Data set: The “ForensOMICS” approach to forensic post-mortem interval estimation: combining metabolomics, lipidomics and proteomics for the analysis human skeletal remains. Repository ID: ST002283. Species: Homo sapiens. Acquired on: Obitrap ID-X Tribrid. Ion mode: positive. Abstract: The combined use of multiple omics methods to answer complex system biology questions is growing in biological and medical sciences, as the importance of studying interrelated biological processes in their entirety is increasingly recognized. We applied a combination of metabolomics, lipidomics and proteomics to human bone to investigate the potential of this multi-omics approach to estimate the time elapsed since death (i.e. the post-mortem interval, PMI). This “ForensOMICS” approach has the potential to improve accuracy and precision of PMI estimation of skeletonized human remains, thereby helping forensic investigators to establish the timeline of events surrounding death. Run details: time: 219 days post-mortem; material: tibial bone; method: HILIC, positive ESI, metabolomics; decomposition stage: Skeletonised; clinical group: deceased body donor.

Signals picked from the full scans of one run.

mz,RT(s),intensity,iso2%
491.291,94,9.8e4,-
424.274,94,7.9e4,-
532.261,94,7.9e4,-
426.271,94,6.5e4,-
521.256,94,6.0e4,-
518.245,94,5.9e4,-
549.344,94,4.5e4,-
620.236,94,3.4e4,-
615.229,94,3.2e4,-
627.434,94,3.1e4,-
601.213,95,1.5e5,74
618.239,95,5.9e4,-
924.268,95,5.1e4,-
523.253,95,4.8e4,-
520.242,95,4.2e4,-
526.190,95,4.2e4,-
584.186,95,4.0e4,-
508.224,95,4.0e4,-
617.226,95,3.2e4,-
998.285,95,3.2e4,-
850.248,96,7.4e4,-
794.610,96,3.9e4,-
777.230,97,8.7e4,-
950.635,97,5.4e4,-
702.212,97,1.6e5,51
620.395,97,1.4e5,-
586.342,97,1.0e5,-
776.229,97,9.8e4,-
523.412,97,7.0e4,-
610.182,97,6.0e4,-
651.119,97,4.8e4,-
652.449,97,4.4e4,-
684.200,97,4.2e4,-
170.122,97,3.3e4,-
348.272,97,3.0e4,-
554.392,97,2.9e4,-
736.541,98,2.2e5,-
628.193,98,2.1e5,42
492.322,98,1.9e5,-
631.494,98,1.8e5,-
